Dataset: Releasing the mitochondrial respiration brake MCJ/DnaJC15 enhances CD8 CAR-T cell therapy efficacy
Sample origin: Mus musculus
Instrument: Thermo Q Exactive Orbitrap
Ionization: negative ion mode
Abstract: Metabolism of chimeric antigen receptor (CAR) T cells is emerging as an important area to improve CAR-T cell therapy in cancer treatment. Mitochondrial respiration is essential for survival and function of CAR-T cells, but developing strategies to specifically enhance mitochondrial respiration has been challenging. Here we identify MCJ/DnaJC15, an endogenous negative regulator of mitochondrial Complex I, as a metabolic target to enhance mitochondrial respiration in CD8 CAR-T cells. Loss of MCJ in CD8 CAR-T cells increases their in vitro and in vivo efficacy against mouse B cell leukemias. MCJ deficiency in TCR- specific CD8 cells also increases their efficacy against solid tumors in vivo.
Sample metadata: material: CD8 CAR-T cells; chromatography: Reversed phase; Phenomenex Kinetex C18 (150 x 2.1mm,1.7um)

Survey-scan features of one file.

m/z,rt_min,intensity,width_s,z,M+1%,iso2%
217.003,0.04,9.9e5,2,-,-,-
116.929,0.04,9.1e5,4,-,-,-
217.003,0.06,9.7e5,1,-,-,-
145.963,0.09,1.4e6,2,-,-,-
145.963,0.11,1.4e6,2,-,-,-
116.929,0.11,8.5e5,2,-,-,-
217.003,0.12,9.6e5,2,-,-,-
141.017,0.12,8.8e5,2,-,-,-
145.963,0.15,1.4e6,2,-,-,-
116.929,0.16,8.6e5,3,-,-,-
145.963,0.17,1.5e6,2,-,-,-
217.003,0.18,9.9e5,4,-,-,-
141.017,0.18,8.5e5,1,-,-,-
141.017,0.20,8.9e5,5,-,-,-
145.963,0.21,1.4e6,2,-,-,-
217.003,0.21,9.9e5,2,-,-,-
116.929,0.21,8.7e5,4,-,-,-
145.963,0.24,1.4e6,9,-,-,-
116.929,0.24,8.5e5,11,-,-,-
187.010,0.24,7.3e5,10,-,-,-
217.003,0.25,1.0e6,5,-,-,-
141.017,0.25,8.9e5,3,-,-,-
141.017,0.29,8.7e5,3,-,-,-
145.963,0.40,1.4e6,1,-,-,-
145.963,0.42,1.4e6,1,-,-,-
141.017,0.42,8.7e5,2,-,-,-
217.003,0.43,9.6e5,5,-,-,-
116.929,0.44,7.4e5,1,-,-,-
145.963,0.46,1.4e6,1,-,-,-
141.017,0.46,8.6e5,1,-,-,-
116.929,0.48,7.6e5,5,-,-,-
217.003,0.50,9.2e5,1,-,-,-
145.963,0.50,1.4e6,1,-,-,-
141.017,0.51,7.7e5,2,-,-,-
217.003,0.52,9.6e5,1,-,-,-
217.003,0.54,9.4e5,1,-,-,-
132.030,0.57,2.2e6,1,-,-,-
94.925,0.57,9.7e5,1,-,-,-
136.892,0.57,7.2e5,4,-,-,-
134.895,0.57,2.2e6,4,-,-,-
88.988,0.57,1.9e6,1,-,-,-
128.892,0.58,7.3e5,2,-,-,-
130.889,0.58,6.9e5,2,-,-,-
163.840,0.58,4.2e6,4,-,-,-
167.834,0.58,1.5e6,3,-,-,-
128.035,0.58,8.2e5,1,1,7,-
145.963,0.59,1.6e6,4,-,-,-
94.925,0.59,1.4e6,2,-,-,-
92.928,0.59,2.0e6,4,-,-,-
88.988,0.60,4.2e6,2,1,2,1
146.046,0.61,7.1e6,4,1,6,1
132.030,0.61,5.3e6,1,1,4,1
128.892,0.63,1.9e6,3,1,14,109
146.867,0.63,1.7e6,3,-,-,-
167.834,0.63,1.4e6,2,-,-,-
155.911,0.63,7.9e5,1,-,-,-
164.839,0.64,5.0e6,5,-,-,-
315.042,0.64,1.2e6,5,-,-,-
132.886,0.64,8.6e5,2,1,10,18
148.864,0.64,8.6e5,2,-,-,-
216.099,0.64,9.9e6,1,1,8,-
165.837,0.64,7.3e6,5,-,-,-
163.840,0.64,7.2e6,1,-,-,-
162.842,0.64,5.8e6,5,-,-,-
343.995,0.64,3.2e6,1,1,10,1
155.911,0.64,2.7e6,1,1,14,76
167.834,0.64,2.5e6,1,-,-,-
144.870,0.64,2.1e6,2,-,-,-
166.835,0.64,1.6e6,5,-,-,-
168.832,0.64,8.5e5,5,-,-,-
104.035,0.64,8.1e5,1,-,-,-
166.837,0.64,7.6e5,5,-,-,-
131.046,0.64,6.7e5,1,-,-,-
208.935,0.65,7.4e6,1,-,-,-
210.932,0.65,3.0e6,1,-,-,-
145.062,0.65,2.3e6,1,1,6,-
162.839,0.65,1.8e6,1,-,-,-
160.842,0.65,1.7e6,1,-,-,-
182.930,0.65,1.4e6,1,-,-,-
124.007,0.65,1.4e6,2,-,-,-
119.947,0.65,1.0e6,1,-,-,-
209.934,0.65,7.8e5,1,-,-,-
232.925,0.65,6.6e5,1,-,-,-
172.958,0.65,6.4e5,2,-,-,-
92.928,0.65,2.3e7,1,-,-,-
94.925,0.65,1.4e7,1,-,-,-
215.033,0.65,1.3e7,1,1,7,34
268.801,0.65,1.0e7,1,-,-,-
112.986,0.65,7.2e6,1,-,-,-
266.804,0.65,6.4e6,1,-,-,-
270.798,0.65,6.3e6,1,-,-,-
102.957,0.65,5.4e6,1,-,-,-
326.760,0.65,3.7e6,1,-,-,-
328.757,0.65,3.2e6,1,-,-,-
210.842,0.65,2.9e6,1,-,-,-
152.884,0.65,2.8e6,1,-,-,-
96.922,0.65,2.4e6,1,-,-,-
272.795,0.65,2.3e6,1,-,-,-
208.845,0.65,2.2e6,1,-,-,-
384.718,0.65,2.0e6,1,-,-,-
324.763,0.65,1.8e6,1,-,-,-
212.839,0.65,1.4e6,1,-,-,-
154.881,0.65,1.0e6,1,-,-,-
274.058,0.65,8.6e5,1,-,-,-
174.956,0.65,8.0e5,2,-,-,-
181.966,0.65,7.3e5,2,-,-,-
295.050,0.65,3.5e6,2,1,10,37
442.677,0.65,2.0e6,1,-,-,-
504.630,0.65,1.5e6,1,-,-,-
353.009,0.65,1.1e6,1,-,-,-
336.788,0.65,7.1e5,1,-,-,-
410.967,0.65,6.9e5,1,-,-,-
179.056,0.66,7.9e6,1,1,6,-
286.862,0.66,3.7e6,1,-,-,-
288.859,0.66,3.6e6,1,-,-,-
278.830,0.66,3.0e6,1,-,-,-
276.833,0.66,2.3e6,1,-,-,-
280.827,0.66,1.4e6,1,-,-,-
218.874,0.66,1.3e6,1,-,-,-
220.871,0.66,1.3e6,1,-,-,-
354.849,0.66,1.3e6,2,-,-,-
290.856,0.66,1.1e6,1,-,-,-
482.792,0.66,1.0e6,1,-,-,-
414.805,0.66,8.5e5,1,-,-,-
346.817,0.66,7.6e5,1,-,-,-
412.808,0.66,6.5e5,1,-,-,-
344.820,0.66,6.5e5,1,-,-,-
540.751,0.66,6.5e5,1,-,-,-
160.915,0.66,6.4e5,1,-,-,-
102.957,0.66,1.9e7,3,1,1,34
296.890,0.66,5.1e6,2,1,4,57
89.024,0.66,3.6e6,2,-,-,-
180.973,0.66,3.6e6,1,-,-,-
225.062,0.66,3.1e6,2,-,-,-
228.903,0.66,2.9e6,2,-,-,-
230.900,0.66,2.1e6,2,-,-,-
181.072,0.66,1.8e6,2,-,-,-
71.014,0.66,1.7e6,2,-,-,-
490.824,0.66,1.3e6,2,-,-,-
356.846,0.66,1.2e6,2,-,-,-
424.833,0.66,1.2e6,1,-,-,-
119.035,0.66,1.1e6,2,-,-,-
422.836,0.66,1.1e6,1,-,-,-
492.821,0.66,1.1e6,2,-,-,-
161.046,0.66,9.3e5,2,-,-,-
101.024,0.66,8.8e5,2,-,-,-
312.903,0.66,7.5e5,2,-,-,-
550.780,0.66,7.5e5,1,-,-,-
87.009,0.66,7.4e5,4,-,-,-
560.808,0.66,7.4e5,2,-,-,-
480.795,0.66,6.9e5,1,-,-,-
506.836,0.66,6.7e5,1,-,-,-
143.035,0.66,6.5e5,1,-,-,-
364.878,0.67,2.4e6,2,-,-,-
432.865,0.67,2.0e6,2,1,8,70
170.944,0.67,1.7e6,3,-,-,-
366.875,0.67,1.6e6,2,-,-,-
378.893,0.67,1.2e6,2,-,-,-
446.881,0.67,1.2e6,2,-,-,-
310.906,0.67,1.1e6,2,-,-,-
431.025,0.67,1.0e6,2,-,-,-
116.972,0.67,8.4e5,3,-,-,-
558.811,0.67,8.4e5,2,-,-,-
448.878,0.67,7.7e5,2,-,-,-
380.890,0.67,7.3e5,2,-,-,-
628.796,0.67,6.9e5,1,-,-,-
626.799,0.67,6.5e5,2,-,-,-
237.091,0.67,2.2e7,2,1,8,4
306.919,0.67,9.2e6,2,1,4,31
238.932,0.67,8.0e6,3,1,3,32
305.079,0.67,7.5e6,2,1,11,4
320.935,0.67,3.3e6,2,1,5,31
388.922,0.67,2.9e6,2,1,9,35
373.066,0.67,2.6e6,2,1,10,-
500.853,0.67,2.1e6,2,1,9,67
252.947,0.67,1.6e6,2,-,-,-
514.868,0.67,1.3e6,2,-,-,-
568.840,0.67,1.3e6,2,-,-,-
582.856,0.67,1.2e6,2,-,-,-
363.037,0.67,1.0e6,2,-,-,-
516.865,0.67,9.2e5,2,-,-,-
636.828,0.67,9.1e5,2,-,-,-
499.013,0.67,8.0e5,2,-,-,-
584.853,0.67,7.9e5,2,-,-,-
470.925,0.67,7.4e5,3,-,-,-
650.843,0.67,7.3e5,2,-,-,-
570.837,0.67,7.2e5,2,-,-,-
642.812,0.67,7.0e5,1,-,-,-
634.987,0.67,6.8e5,2,-,-,-
402.938,0.67,6.7e5,2,-,-,-
567.000,0.67,6.3e5,2,-,-,-
374.907,0.68,5.8e6,2,1,6,32
442.894,0.68,4.5e6,2,-,-,-
524.897,0.68,3.1e6,2,1,10,25
441.054,0.68,2.0e6,2,1,12,-
145.963,0.68,1.8e6,6,-,-,-
444.891,0.68,1.4e6,3,-,-,-
112.986,0.68,5.3e7,1,1,2,1
127.001,0.68,6.6e6,4,1,4,-
456.910,0.68,3.4e6,3,1,8,30
